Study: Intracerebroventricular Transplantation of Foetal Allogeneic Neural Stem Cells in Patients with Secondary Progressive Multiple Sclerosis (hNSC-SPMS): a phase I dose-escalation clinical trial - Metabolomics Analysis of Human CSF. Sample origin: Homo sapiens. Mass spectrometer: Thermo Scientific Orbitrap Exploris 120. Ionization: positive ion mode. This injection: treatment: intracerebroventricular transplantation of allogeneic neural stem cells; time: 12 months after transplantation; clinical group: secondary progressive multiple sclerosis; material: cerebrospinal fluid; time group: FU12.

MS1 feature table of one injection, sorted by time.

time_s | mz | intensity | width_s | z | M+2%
140 | 931.2046 | 1.7e5 | 4 | - | -
140 | 251.1279 | 1.1e5 | 2 | - | -
140 | 225.0429 | 8.8e4 | 1 | - | -
140 | 350.3055 | 8.0e4 | 2 | - | -
140 | 178.0685 | 2.9e5 | 1 | - | -
140 | 449.1639 | 1.7e5 | 1 | - | -
140 | 933.2042 | 1.0e5 | 4 | 1 | 33
140 | 319.2245 | 7.6e4 | 2 | - | -
141 | 309.2061 | 4.4e5 | 1 | - | -
141 | 198.1852 | 1.9e5 | 1 | - | -
141 | 300.2226 | 1.2e5 | 1 | - | -
141 | 277.2374 | 1.1e5 | 1 | - | -
141 | 314.3419 | 6.2e4 | 5 | - | -
141 | 419.1830 | 8.6e5 | 1 | 1 | -
141 | 414.2277 | 7.3e5 | 1 | 1 | -
141 | 440.2433 | 1.4e5 | 1 | - | -
141 | 255.1930 | 1.2e5 | 1 | - | -
141 | 388.2824 | 1.1e5 | 1 | - | -
141 | 197.1536 | 8.0e4 | 1 | - | -
141 | 366.3003 | 7.2e4 | 1 | - | -
141 | 280.2635 | 2.2e5 | 2 | - | -
141 | 320.2561 | 1.4e5 | 2 | - | -
141 | 387.2719 | 2.0e5 | 1 | - | -
142 | 209.1536 | 6.6e5 | 1 | - | -
142 | 637.1093 | 2.8e5 | 2 | 1 | -
142 | 579.1057 | 1.1e5 | 3 | 1 | -
142 | 382.3162 | 6.1e4 | 1 | - | -
142 | 597.1166 | 5.9e4 | 1 | - | -
142 | 343.2456 | 5.0e5 | 1 | - | -
142 | 277.2374 | 4.4e5 | 1 | 1 | -
142 | 211.1094 | 1.4e5 | 1 | - | -
142 | 147.9774 | 1.0e5 | 8 | - | -
142 | 103.9554 | 7.9e5 | 2 | - | -
142 | 289.1540 | 6.5e5 | 2 | 1 | -
142 | 294.2640 | 3.9e5 | 1 | - | -
142 | 249.1851 | 2.7e5 | 1 | 1 | -
142 | 330.1805 | 6.3e4 | 1 | - | -
143 | 241.1775 | 7.4e5 | 1 | - | -
143 | 90.9768 | 6.9e5 | 8 | - | -
143 | 255.1931 | 6.7e5 | 1 | - | -
143 | 235.1693 | 4.8e5 | 1 | - | -
143 | 105.9537 | 3.8e5 | 5 | - | -
143 | 80.0495 | 2.8e5 | 6 | - | -
143 | 219.1955 | 2.3e5 | 1 | - | -
143 | 145.9792 | 2.2e5 | 7 | - | -
143 | 516.8548 | 7.1e4 | 2 | - | -
143 | 99.0139 | 6.5e4 | 2 | - | -
143 | 561.1284 | 6.2e4 | 4 | - | -
143 | 762.1811 | 5.4e4 | 2 | - | -
143 | 559.1316 | 2.8e5 | 2 | - | -
143 | 355.2845 | 2.8e5 | 1 | - | -
143 | 745.1547 | 8.0e4 | 2 | 1 | 54
143 | 555.1766 | 7.6e4 | 2 | - | -
143 | 381.2613 | 5.9e4 | 2 | - | -
143 | 392.3137 | 5.0e4 | 5 | - | -
143 | 318.2404 | 7.5e5 | 2 | 1 | -
143 | 296.2585 | 4.2e5 | 2 | 1 | -
143 | 390.2980 | 2.1e5 | 5 | - | -
143 | 357.3001 | 3.8e5 | 1 | 1 | -
143 | 365.1360 | 2.0e5 | 2 | 1 | -
143 | 339.2898 | 8.1e4 | 2 | - | -
143 | 632.1540 | 7.1e4 | 3 | - | -
143 | 465.2801 | 6.4e4 | 1 | - | -
143 | 375.3107 | 5.5e4 | 1 | - | -
144 | 479.0814 | 7.7e5 | 1 | 1 | 17
144 | 848.5393 | 5.0e5 | 2 | 1 | -
144 | 417.3452 | 3.8e5 | 1 | 1 | -
144 | 443.0312 | 3.2e5 | 1 | 1 | 20
144 | 816.5883 | 2.7e5 | 1 | 1 | -
144 | 158.9641 | 2.5e5 | 5 | - | -
144 | 135.0030 | 2.5e5 | 1 | - | -
144 | 790.5728 | 2.5e5 | 1 | 1 | -
144 | 415.0870 | 2.1e5 | 1 | - | -
144 | 362.9265 | 1.9e5 | 3 | - | -
144 | 741.1959 | 1.9e5 | 1 | - | -
144 | 876.5708 | 1.5e5 | 4 | 1 | -
144 | 874.5547 | 1.3e5 | 2 | - | -
144 | 856.5833 | 1.3e5 | 1 | 1 | -
144 | 294.9389 | 1.1e5 | 4 | - | -
144 | 430.9138 | 1.1e5 | 3 | - | -
144 | 788.5575 | 1.1e5 | 1 | 1 | -
144 | 270.9777 | 1.0e5 | 1 | - | -
144 | 388.2824 | 1.0e5 | 3 | - | -
144 | 858.5992 | 9.3e4 | 1 | 1 | -
144 | 433.0758 | 8.7e4 | 1 | - | -
144 | 900.5710 | 8.6e4 | 2 | - | -
144 | 768.5530 | 7.9e4 | 2 | - | -
144 | 369.2249 | 7.6e4 | 1 | - | -
144 | 916.5271 | 7.6e4 | 4 | 1 | -
144 | 216.9227 | 7.3e4 | 3 | - | -
144 | 756.5522 | 7.0e4 | 1 | - | -
144 | 835.6669 | 6.9e4 | 1 | 1 | -
144 | 764.5571 | 6.9e4 | 1 | - | -
144 | 833.6510 | 6.8e4 | 2 | 1 | -
144 | 465.0132 | 6.7e4 | 1 | - | -
144 | 171.9431 | 6.1e4 | 1 | - | -
144 | 814.5729 | 5.7e4 | 2 | - | -
144 | 753.5885 | 5.3e4 | 1 | - | -
144 | 807.6355 | 5.3e4 | 2 | - | -
144 | 167.0554 | 8.4e5 | 1 | 1 | 6
144 | 298.0820 | 6.8e5 | 1 | 1 | 8
144 | 406.1386 | 5.8e5 | 1 | 1 | 22
144 | 149.0448 | 4.9e5 | 2 | - | -
144 | 190.0714 | 3.2e5 | 2 | - | -
144 | 168.0550 | 8.7e4 | 1 | - | -
144 | 393.1055 | 6.4e4 | 1 | - | -
144 | 338.1087 | 5.1e4 | 2 | - | -
144 | 73.0464 | 5.0e4 | 1 | - | -
144 | 124.0871 | 5.7e5 | 1 | - | -
144 | 113.0711 | 4.9e5 | 1 | - | -
144 | 373.2949 | 3.3e5 | 1 | - | -
144 | 390.3215 | 2.8e5 | 1 | - | -
144 | 427.0677 | 2.1e5 | 1 | - | -
144 | 463.2643 | 1.3e5 | 1 | - | -
144 | 209.1536 | 1.1e5 | 1 | - | -
145 | 355.2844 | 8.4e5 | 1 | 1 | -
145 | 383.2041 | 4.6e5 | 1 | - | -
145 | 192.0841 | 8.8e4 | 2 | - | -
145 | 399.2507 | 8.1e5 | 1 | - | -
145 | 239.0949 | 2.7e5 | 2 | - | -
145 | 221.0844 | 1.5e5 | 1 | - | -
145 | 776.2325 | 6.2e4 | 1 | - | -
145 | 547.0589 | 6.7e4 | 1 | - | -
145 | 819.5746 | 5.5e4 | 2 | - | -
146 | 147.9774 | 9.6e4 | 1 | - | -
146 | 539.1291 | 6.6e5 | 1 | - | -
146 | 521.1188 | 5.4e5 | 1 | - | -
146 | 637.1086 | 5.3e5 | 1 | - | -
146 | 565.1067 | 1.3e5 | 2 | - | -
146 | 82.0481 | 7.8e4 | 2 | - | -
146 | 730.1519 | 7.0e5 | 4 | - | -
146 | 373.0806 | 2.2e5 | 3 | - | -
146 | 326.3781 | 1.9e5 | 4 | - | -
146 | 225.0429 | 1.4e5 | 5 | - | -
146 | 248.0589 | 6.8e5 | 4 | - | -
146 | 731.1485 | 5.8e5 | 4 | - | -
146 | 356.0690 | 5.0e5 | 3 | - | -
146 | 359.0286 | 4.8e5 | 3 | - | -
146 | 431.0853 | 4.5e5 | 2 | - | -
146 | 322.0777 | 4.2e5 | 4 | - | -
146 | 520.1393 | 3.9e5 | 2 | - | -
146 | 448.1168 | 3.8e5 | 3 | - | -
146 | 357.0669 | 3.2e5 | 4 | - | -
146 | 382.0446 | 2.8e5 | 4 | - | -
146 | 688.1861 | 2.7e5 | 3 | 1 | -
146 | 716.2290 | 2.1e5 | 3 | - | -
146 | 374.0982 | 1.8e5 | 2 | - | -
146 | 693.1458 | 1.8e5 | 3 | - | -
146 | 739.1067 | 1.7e5 | 4 | - | -
146 | 300.0611 | 1.6e5 | 3 | - | -
146 | 249.0584 | 1.3e5 | 3 | - | -
146 | 733.1467 | 1.1e5 | 4 | - | -
147 | 654.1442 | 3.4e5 | 2 | 1 | -
147 | 669.1565 | 2.7e5 | 2 | - | -
147 | 741.1062 | 1.6e5 | 3 | - | -
147 | 489.3400 | 1.1e5 | 2 | - | -
147 | 463.1307 | 8.6e5 | 3 | 1 | 22
147 | 371.0558 | 1.6e5 | 3 | - | -
147 | 671.1528 | 1.1e5 | 2 | - | -
147 | 301.0586 | 1.0e5 | 3 | - | -
147 | 370.5572 | 9.9e4 | 3 | - | -
147 | 384.0417 | 9.2e4 | 2 | - | -
147 | 217.1046 | 8.8e4 | 2 | - | -
147 | 207.0324 | 8.4e4 | 3 | - | -
147 | 150.1277 | 7.6e4 | 7 | - | -
147 | 299.0618 | 7.7e5 | 3 | - | -
147 | 224.0632 | 5.1e5 | 3 | - | -
147 | 556.1555 | 4.4e5 | 2 | 1 | -
147 | 521.1364 | 2.4e5 | 3 | 1 | -
147 | 449.1142 | 1.5e5 | 2 | - | -
147 | 261.1308 | 1.1e5 | 5 | - | -
147 | 775.1566 | 8.8e5 | 4 | 1 | 43
147 | 563.1072 | 8.7e5 | 2 | 1 | -
147 | 519.1391 | 8.3e5 | 3 | - | -
147 | 728.2293 | 5.7e5 | 4 | 1 | -
147 | 315.0931 | 5.7e5 | 3 | - | -
147 | 401.2873 | 4.9e5 | 1 | - | -
147 | 308.0257 | 3.8e5 | 3 | - | -
147 | 714.1621 | 3.5e5 | 3 | - | -
147 | 692.1440 | 3.4e5 | 2 | - | -
147 | 447.0995 | 2.5e5 | 4 | - | -
147 | 732.1487 | 2.4e5 | 4 | - | -
147 | 432.0856 | 1.3e5 | 3 | - | -
147 | 731.2270 | 1.3e5 | 4 | - | -
147 | 727.2111 | 1.2e5 | 2 | - | -
147 | 316.0925 | 1.0e5 | 1 | - | -
147 | 73.0465 | 9.5e4 | 2 | - | -
148 | 521.1183 | 4.6e5 | 2 | 1 | 34
148 | 281.0514 | 2.6e5 | 2 | - | -
148 | 694.1435 | 1.8e5 | 3 | - | -
148 | 740.1066 | 1.6e5 | 3 | - | -
148 | 341.0181 | 1.4e5 | 4 | - | -
148 | 264.0902 | 9.9e4 | 3 | - | -
148 | 75.0998 | 8.0e4 | 5 | - | -
148 | 357.2613 | 6.3e5 | 1 | - | -
148 | 691.1395 | 2.4e5 | 3 | - | -
148 | 843.1438 | 2.1e5 | 4 | 1 | -
148 | 370.0567 | 1.5e5 | 2 | - | -
148 | 103.9555 | 8.1e5 | 4 | - | -
148 | 355.2845 | 2.3e5 | 1 | - | -
